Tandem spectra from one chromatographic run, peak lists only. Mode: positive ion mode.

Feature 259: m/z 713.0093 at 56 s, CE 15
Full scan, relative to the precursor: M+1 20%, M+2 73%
strong (>30%): 177.0306 179.0271 338.0241 340.0219
medium (5-30%): 141.0584 181.0250 194.0552 267.0187 283.0292 285.0253 287.0216 340.0152 341.0196 342.0176

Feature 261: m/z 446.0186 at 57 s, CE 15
strong (>30%): 98.1058 179.0605 219.8863 222.1271 336.0103 352.2825 387.1681 388.1479 421.2614
medium (5-30%): 166.1102 296.1714 367.9931 388.1734 414.9427

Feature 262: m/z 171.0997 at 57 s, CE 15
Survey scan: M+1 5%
strong (>30%): 125.0976
medium (5-30%): 108.0736 142.9008 152.8169 171.0998

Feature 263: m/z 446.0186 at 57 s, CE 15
strong (>30%): 387.1613 387.1696 388.1495
medium (5-30%): 145.1033 170.0686 183.0811 195.0858 222.1320 353.0149 387.1500 389.0507 389.1523 390.1600 416.7238

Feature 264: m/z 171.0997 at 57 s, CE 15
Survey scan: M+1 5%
strong (>30%): 125.0991
medium (5-30%): 84.0754 85.7186

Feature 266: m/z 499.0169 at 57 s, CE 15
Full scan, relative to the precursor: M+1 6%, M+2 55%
strong (>30%): 99.1072 126.0053 177.7897 204.8626 210.0955 240.0632 264.7144 268.9829 279.9049 301.2501 366.7779 377.7741 437.0608 496.7940

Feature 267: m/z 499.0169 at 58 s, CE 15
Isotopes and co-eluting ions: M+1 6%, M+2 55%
strong (>30%): 121.0927 125.1015 143.1721 184.1266 189.1383 195.0972 250.1659 254.9299 444.1797
medium (5-30%): 208.0511 230.0300 377.9158 408.1216 422.9513

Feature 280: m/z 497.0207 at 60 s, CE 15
strong (>30%): 75.9323 97.9791 156.0599 211.7835 224.0739 225.8806 236.2771 271.7857 281.6916 292.2145 318.1284 350.6679 382.9239 396.7655

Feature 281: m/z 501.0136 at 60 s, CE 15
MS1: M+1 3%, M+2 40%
strong (>30%): 95.9599 146.1636 169.0906 239.9229 259.0702 280.0556 293.8421 380.9339 387.7972 441.9008 444.1718 449.2805 464.2044 480.2086

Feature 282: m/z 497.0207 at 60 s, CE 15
strong (>30%): 82.0596 179.1060 198.9942 235.9612 285.0251 296.2108 321.6743 329.0811 385.6657 408.1613 447.1843 458.7020
medium (5-30%): 177.0312 224.0756

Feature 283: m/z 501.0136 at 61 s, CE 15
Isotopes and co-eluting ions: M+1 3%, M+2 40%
strong (>30%): 224.0817 252.7402 268.1592 298.9897 309.3223 322.8827 336.0687 342.1239 400.0649 411.2967 427.0091 444.8388 445.1270 457.2174

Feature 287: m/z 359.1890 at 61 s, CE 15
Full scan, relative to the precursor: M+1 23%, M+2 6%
strong (>30%): 123.0726 254.1198 300.1195 303.1741 316.1945 324.7849
medium (5-30%): 95.0779 104.9096 151.0635 246.9092 282.1084 300.1271 301.1241 359.1886

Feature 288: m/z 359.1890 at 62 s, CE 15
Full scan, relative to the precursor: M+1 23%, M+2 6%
strong (>30%): 151.0632 187.0263 225.0421 236.1146 254.1194 282.1131 300.1184 359.1889
medium (5-30%): 95.0793 109.0553 117.1293 124.0707 237.1178 316.1788

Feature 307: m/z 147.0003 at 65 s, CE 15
strong (>30%): 57.0185 61.0606 61.0777 67.0642 69.8872 72.0041 74.0912 95.8565 97.8695 128.0606 131.1254 138.0475

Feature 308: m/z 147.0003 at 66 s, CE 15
strong (>30%): 71.3906 130.6782 133.1623 145.0351

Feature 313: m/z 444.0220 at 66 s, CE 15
strong (>30%): 164.0884 207.1079 324.1183 387.1585 388.1526 389.1450 434.3535 436.6763
medium (5-30%): 181.0211 222.1313 224.9134 249.1407 330.2481 396.2706

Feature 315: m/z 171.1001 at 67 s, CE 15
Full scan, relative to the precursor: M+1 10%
strong (>30%): 116.8976 138.0487
medium (5-30%): 84.0382 84.0754 91.0463 96.0297 111.1227 117.0933 125.0982 127.0391 164.8911

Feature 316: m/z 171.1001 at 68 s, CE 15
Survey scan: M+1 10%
strong (>30%): 125.0985
medium (5-30%): 95.0554 126.1047 171.1001

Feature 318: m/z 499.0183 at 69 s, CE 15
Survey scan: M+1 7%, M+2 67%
strong (>30%): 124.9710 174.2039 191.0535 210.0837 238.2398 251.8855 261.1092 306.2674 323.7228 349.0577 363.2616 382.1201 395.0181 440.1874

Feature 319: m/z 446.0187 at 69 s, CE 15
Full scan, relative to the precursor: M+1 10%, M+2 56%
strong (>30%): 136.0993 165.0790 387.1653 388.1476 389.1516
medium (5-30%): 123.0345 128.8817 135.9378 192.1211 219.1334 266.1226 267.1471 269.1328 300.2076

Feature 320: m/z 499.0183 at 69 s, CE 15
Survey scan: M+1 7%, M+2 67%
strong (>30%): 194.1614 383.2699 441.1819
medium (5-30%): 144.0731 144.1020 234.8331 291.9755 293.9243 372.3883

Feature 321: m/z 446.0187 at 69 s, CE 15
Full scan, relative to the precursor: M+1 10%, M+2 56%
strong (>30%): 387.1642 388.1496
medium (5-30%): 94.0587 136.0675 222.1319 249.1389 263.1508 269.1551 286.1092 303.0048 359.9490 388.1714 389.1541 389.1684

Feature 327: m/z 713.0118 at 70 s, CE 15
strong (>30%): 177.0295 179.0271 287.0204 338.0249 340.0211
medium (5-30%): 177.0331 181.0247 234.0220 285.0237 336.0286 339.0210 342.0184 393.0171 582.5884

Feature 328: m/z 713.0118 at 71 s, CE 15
strong (>30%): 177.0311 179.0274 181.0244 285.0256 338.0251 340.0205 342.0180
medium (5-30%): 196.0512 283.0283 287.0206 289.0147 336.0275 339.0188 344.0212

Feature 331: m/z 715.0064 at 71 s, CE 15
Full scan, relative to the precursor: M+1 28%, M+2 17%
strong (>30%): 179.0278 181.0243 285.0268 340.0204 342.0190
medium (5-30%): 177.0284 203.2325 287.0223 336.0272 338.0242 339.0215 344.0165 412.4838 712.4565

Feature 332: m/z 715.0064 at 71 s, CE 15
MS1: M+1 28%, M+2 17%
strong (>30%): 177.0277 179.0267 181.0229 287.0217 338.0238 340.0211 342.0181
medium (5-30%): 177.0334 181.0281 234.0235 283.0270 285.0238 336.0280 366.6785

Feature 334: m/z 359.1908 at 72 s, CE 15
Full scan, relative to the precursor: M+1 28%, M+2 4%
strong (>30%): 151.0629 236.1110 254.1184 300.1242 336.0327
medium (5-30%): 74.0247 75.8887 83.0767 150.0816 178.2021 189.0405 255.1187 282.1194 359.1856

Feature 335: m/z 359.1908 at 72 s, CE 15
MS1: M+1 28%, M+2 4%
strong (>30%): 180.9669 236.1114 254.1174 282.1093 300.1193 359.1875
medium (5-30%): 86.0542 123.0720 141.0818 151.0630 166.1168 187.0268 261.1479 291.1110

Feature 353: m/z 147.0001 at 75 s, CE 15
strong (>30%): 52.9258 72.0873 88.8859 107.9552

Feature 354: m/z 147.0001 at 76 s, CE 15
strong (>30%): 130.9297

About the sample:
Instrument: Waters SYNAPT G2-S
